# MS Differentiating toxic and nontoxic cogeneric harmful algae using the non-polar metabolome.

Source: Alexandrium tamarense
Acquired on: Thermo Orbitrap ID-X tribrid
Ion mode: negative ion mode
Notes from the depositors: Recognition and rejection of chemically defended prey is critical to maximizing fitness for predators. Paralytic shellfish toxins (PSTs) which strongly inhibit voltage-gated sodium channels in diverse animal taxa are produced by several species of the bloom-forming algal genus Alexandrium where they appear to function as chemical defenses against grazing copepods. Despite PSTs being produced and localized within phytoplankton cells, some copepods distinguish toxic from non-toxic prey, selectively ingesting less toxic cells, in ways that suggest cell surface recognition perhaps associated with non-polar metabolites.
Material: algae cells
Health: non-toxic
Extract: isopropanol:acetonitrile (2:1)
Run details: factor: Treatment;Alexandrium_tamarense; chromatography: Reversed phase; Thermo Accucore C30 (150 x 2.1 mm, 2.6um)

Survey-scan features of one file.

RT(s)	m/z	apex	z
254	688.477	3.0e5	1
254	226.995	1.1e5	-
254	610.460	9.7e4	-
254	792.561	8.9e4	-
254	701.480	5.0e5	1
254	724.573	1.8e5	1
254	1065.581	1.1e5	1
254	873.561	1.0e5	1
254	673.449	9.3e4	-
254	727.515	8.8e4	1
254	908.611	8.5e4	1
255	969.524	2.4e5	1
255	495.454	2.4e5	1
255	690.531	2.4e5	1
255	830.615	1.6e5	1
255	1231.715	1.3e5	1
255	574.483	1.2e5	-
255	701.500	1.2e5	1
255	700.484	1.1e5	-
255	734.467	1.1e5	-
255	401.005	8.3e4	-
255	351.008	8.2e4	-
255	771.527	7.5e4	-
255	917.544	4.9e5	1
255	821.467	4.6e5	1
255	697.460	3.8e5	1
255	293.176	3.1e5	-
255	977.492	2.5e5	1
255	527.412	2.3e5	1
255	819.484	2.2e5	-
255	832.616	1.9e5	1
255	383.353	1.9e5	1
255	248.961	1.5e5	-
255	907.560	1.5e5	1
255	1016.532	1.2e5	-
255	1050.520	1.1e5	1
255	419.032	9.5e4	-
255	846.610	8.4e4	-
255	341.145	7.8e4	-
256	299.099	4.2e5	-
256	1369.981	3.1e5	1
256	674.468	1.4e5	-
256	1397.973	1.3e5	1
256	579.027	8.4e4	-
256	623.536	8.4e4	-
256	855.501	7.8e4	-
256	762.543	7.7e4	1
257	634.505	4.7e5	1
257	789.511	2.9e5	1
257	1550.087	2.4e5	1
257	759.526	2.2e5	1
257	949.498	2.0e5	1
257	967.508	1.9e5	-
257	1043.560	9.3e4	1
257	543.410	8.3e4	-
257	262.995	7.4e4	-
257	911.520	3.9e5	1
257	630.477	2.7e5	1
257	933.517	2.6e5	1
257	1057.576	2.5e5	1
257	814.532	1.3e5	-
257	724.479	1.1e5	1
257	843.560	9.8e4	1
257	922.551	9.4e4	-
258	806.542	2.7e5	1
258	589.450	2.0e5	1
258	1121.334	1.6e5	1
258	820.487	1.4e5	-
258	656.493	1.4e5	-
258	565.047	8.1e4	-
258	997.647	4.2e5	1
259	1423.054	2.2e5	1
259	1333.001	1.3e5	1
259	875.530	8.6e4	-
260	529.427	1.5e5	1
260	197.808	1.3e5	-
260	806.483	2.5e5	1
260	345.104	2.4e5	-
260	487.020	1.5e5	-
260	1342.025	1.4e5	1
260	782.496	1.3e5	1
260	636.476	1.2e5	-
260	841.536	9.4e4	-
260	828.540	9.2e4	-
260	760.482	8.8e4	-
260	153.868	7.5e4	-
261	823.558	1.5e5	1
261	830.556	1.1e5	1
261	405.071	8.1e4	-
262	1383.016	3.4e5	1
262	872.626	2.4e5	1
262	521.470	2.2e5	1
262	1427.015	1.1e5	1
262	483.009	8.9e4	-
262	1008.615	7.6e4	-
262	1013.587	7.4e4	-
262	749.473	3.2e5	1
262	933.539	3.2e5	1
262	986.558	1.7e5	1
262	785.542	1.7e5	1
262	483.454	1.5e5	-
263	835.538	4.4e5	1
263	869.500	3.5e5	1
263	774.495	2.2e5	1
263	1497.009	1.2e5	-
263	1525.008	9.4e4	1
263	1009.555	9.2e4	1
263	852.585	9.2e4	-
263	1498.006	3.2e5	1
263	248.961	1.7e5	-
263	743.532	1.4e5	1
263	660.521	9.7e4	-
263	868.503	9.3e4	-
263	829.507	7.4e4	-
264	691.563	1.2e5	1
264	832.499	9.0e4	-
264	981.487	2.8e5	1
264	764.512	2.7e5	1
264	719.452	2.6e5	1
264	1011.498	1.4e5	1
264	1373.957	1.1e5	1
264	740.547	1.0e5	-
264	1409.031	1.0e5	-
264	1260.017	9.5e4	1
264	718.456	9.4e4	-
264	1524.004	8.6e4	-
265	1347.959	2.6e5	1
265	1027.566	2.2e5	1
265	746.488	2.0e5	-
265	1354.999	1.7e5	1
265	367.264	1.7e5	-
265	721.503	1.0e5	-
265	784.496	9.7e4	-
265	713.492	9.6e4	-
265	447.027	8.3e4	-
265	997.519	2.5e5	1
265	659.505	1.7e5	-
265	772.522	1.6e5	-
265	734.499	1.4e5	-
265	1197.911	1.3e5	1
265	770.480	1.2e5	-
265	1466.973	9.4e4	-
265	581.022	8.4e4	-
266	1185.994	2.9e5	1
266	589.495	1.9e5	-
266	1288.039	1.6e5	-
266	642.490	1.4e5	1
266	614.496	1.2e5	-
266	1007.612	1.1e5	-
266	756.535	1.1e5	-
266	800.548	9.3e4	-
266	983.533	9.2e4	-
266	882.683	8.4e4	-
266	732.525	7.9e4	-
266	962.539	7.6e4	-
266	563.032	7.4e4	-
267	607.458	9.7e4	-
267	801.557	8.2e4	-
267	747.492	7.8e4	-
267	915.546	4.1e5	1
267	640.515	1.6e5	-
267	636.277	1.6e5	-
267	910.590	1.3e5	1
267	1437.065	1.2e5	1
268	755.532	2.2e5	-
268	689.511	1.5e5	1
268	399.009	7.7e4	-
268	1286.033	2.8e5	1
268	1576.094	2.6e5	1
268	1486.041	1.5e5	1
268	877.566	1.3e5	1
269	837.529	5.0e5	1
269	909.509	3.4e5	1
269	1337.027	3.1e5	1
269	1213.985	2.8e5	1
269	1039.596	2.5e5	1
269	847.444	1.9e5	-
269	706.435	1.7e5	1
269	173.436	1.6e5	-
269	821.533	1.5e5	1
269	231.932	1.5e5	-
269	689.547	1.5e5	1
269	1714.054	9.1e4	1
269	1008.615	7.4e4	-
269	485.274	4.1e5	-
269	688.425	2.7e5	1
269	871.465	2.2e5	-
269	1074.781	2.0e5	-
269	688.448	1.4e5	-
269	1570.057	1.3e5	1
269	728.514	1.3e5	-
269	765.483	1.0e5	-
269	977.496	9.9e4	1
269	1231.717	9.8e4	-
269	1216.984	8.9e4	-
269	827.526	8.1e4	-
269	559.020	7.5e4	-
270	1080.634	3.2e5	1
270	923.554	2.4e5	1
270	947.554	1.5e5	1
270	843.561	1.3e5	1
270	864.548	1.1e5	-
270	865.550	1.0e5	-
270	529.281	9.3e4	-
270	963.549	8.3e4	1
270	1002.553	2.4e5	-
270	674.463	2.1e5	-
270	439.252	1.7e5	-
270	1371.028	1.5e5	1
270	703.563	1.3e5	1
270	1386.010	1.2e5	-
270	939.586	1.2e5	-
270	479.352	1.2e5	-
270	963.586	1.0e5	-
270	1329.023	1.0e5	-
270	1043.561	8.8e4	1
270	698.477	8.2e4	-
271	771.451	2.5e5	1
271	1001.550	2.2e5	-
271	505.352	1.9e5	-
271	1393.996	1.9e5	1
271	1027.566	1.8e5	1
271	523.359	1.6e5	-
271	731.522	1.2e5	-
271	799.530	1.2e5	-
271	621.429	1.1e5	-
271	549.359	1.0e5	-
271	856.571	8.7e4	1
271	1603.173	8.7e4	-
271	1067.633	8.1e4	-
271	156.981	8.1e4	-
271	841.577	7.9e4	1
272	293.176	4.3e5	1
272	933.539	3.3e5	1
272	1269.949	3.2e5	1
272	631.458	2.9e5	1
272	704.499	2.8e5	-
272	679.432	2.4e5	1
272	579.510	1.3e5	-
272	811.464	1.2e5	-
272	813.480	1.2e5	-
272	991.580	1.2e5	-
272	704.547	9.7e4	-
272	1666.960	9.1e4	-
272	523.002	8.9e4	-
272	399.026	8.5e4	-
272	483.045	8.4e4	-
272	319.002	8.4e4	-
272	370.994	8.1e4	-
272	583.038	8.0e4	-
272	382.994	8.0e4	-
272	717.579	7.7e4	-
272	1485.103	1.7e5	1
272	1243.934	9.4e4	1
272	1386.074	8.2e4	-
273	1008.601	1.4e5	1
273	833.523	1.2e5	1
273	365.004	7.5e4	-
273	862.597	1.5e5	1
273	992.584	8.6e4	-
274	1297.943	3.4e5	1
274	674.468	1.8e5	-
274	1271.927	1.7e5	1
274	521.470	1.5e5	-
274	1323.941	1.2e5	1
274	1296.946	1.0e5	-
274	239.060	9.5e4	-
274	1701.259	7.6e4	-
274	840.582	2.2e5	1
274	815.511	1.1e5	1
275	1123.731	1.3e5	1
275	1601.166	1.3e5	1
275	566.478	3.0e5	1
275	788.545	2.3e5	1
275	1042.584	8.3e4	-
275	418.996	7.6e4	-
276	800.589	3.9e5	1
276	769.468	2.0e5	1
276	576.499	1.6e5	1
276	965.493	9.5e4	1
277	690.492	3.0e5	1
277	1502.086	1.2e5	1
277	248.961	1.0e5	-
277	332.998	9.5e4	-
277	698.490	8.5e4	-
277	968.511	8.2e4	-
277	683.489	7.6e4	-
277	887.520	2.8e5	1
277	909.517	2.2e5	1
277	1003.619	1.7e5	1
277	790.532	1.4e5	1
277	826.563	1.1e5	1
278	736.483	2.2e5	1
278	612.476	2.1e5	1
278	798.610	1.8e5	1
278	1132.627	1.8e5	1
278	824.626	1.3e5	1
278	305.023	7.7e4	-
278	727.496	3.4e5	1
278	979.508	1.7e5	1
278	844.571	1.6e5	1
278	1041.581	1.2e5	-
278	702.505	8.9e4	-
278	315.007	8.2e4	-
278	268.986	7.8e4	-
278	1200.614	7.6e4	-
279	833.579	2.9e5	1
279	842.556	1.8e5	-
279	827.528	1.4e5	1
279	783.521	1.1e5	-
279	726.500	9.0e4	-
279	897.498	8.0e4	1
279	703.496	1.8e5	-
279	969.524	1.6e5	1
279	873.498	1.5e5	1
279	759.521	1.1e5	-
279	749.492	9.5e4	-
279	802.531	9.4e4	-
279	663.568	8.6e4	-
280	803.528	3.6e5	1
280	1135.349	1.1e5	-
280	505.011	1.0e5	-
280	666.531	3.4e5	1
280	702.508	1.9e5	1
280	1094.650	1.2e5	1
280	742.505	9.2e4	-
280	647.051	7.6e4	-
281	728.524	9.8e4	-
282	738.418	1.3e5	-
282	704.530	1.1e5	-
282	689.584	4.2e5	1
282	798.512	1.4e5	1
282	667.517	1.3e5	-
282	1817.551	9.6e4	1
282	692.547	9.4e4	-
282	628.512	9.2e4	-
282	1320.033	9.1e4	-
282	732.525	8.1e4	-
282	413.005	7.4e4	-
283	1242.015	3.3e5	1
283	702.441	1.2e5	-
283	630.507	1.1e5	1
283	780.521	9.7e4	1
283	633.035	8.2e4	-
283	497.433	8.1e4	-
283	1656.163	4.7e5	1
283	1074.621	4.6e5	1
283	600.453	3.9e5	1
283	703.527	2.1e5	-
283	784.496	1.9e5	-
283	748.446	1.5e5	1
283	1213.028	1.4e5	-
283	788.495	1.2e5	1
283	739.421	8.6e4	-
283	445.032	8.1e4	-
283	896.699	8.0e4	-
283	643.039	7.8e4	-
283	1555.036	7.7e4	1
283	1293.107	7.7e4	1
284	760.504	2.9e5	1
284	173.435	1.7e5	-
284	745.537	1.6e5	1
284	673.520	1.6e5	1
284	1110.965	1.5e5	1
284	656.506	1.5e5	1
284	720.451	1.2e5	-
284	856.574	1.1e5	-
284	1678.146	1.0e5	1
284	748.514	1.0e5	-
284	353.004	8.8e4	-
284	844.534	8.8e4	-
284	517.011	8.3e4	-
284	800.545	7.6e4	-
284	669.436	1.8e5	1
284	649.447	1.0e5	-
284	440.998	8.4e4	-
284	1365.057	7.8e4	1
285	1009.617	3.2e5	1
285	1097.880	1.7e5	1
285	385.010	8.4e4	-
285	1391.073	1.2e5	1
285	1016.569	1.2e5	1
285	1142.609	1.1e5	1
285	658.508	1.1e5	-
285	1022.628	9.0e4	1
285	223.000	7.7e4	-
286	1249.942	8.9e4	-
286	939.911	1.5e5	1
286	823.483	1.2e5	-
286	1241.024	1.0e5	-
286	497.025	8.5e4	-
286	913.535	8.1e4	-
287	565.456	4.1e5	1
287	924.657	3.8e5	1
287	1010.694	3.1e5	1
287	514.460	2.9e5	1
287	1161.976	2.9e5	1
287	699.476	2.1e5	-
287	769.547	1.3e5	1
287	609.451	7.5e4	-
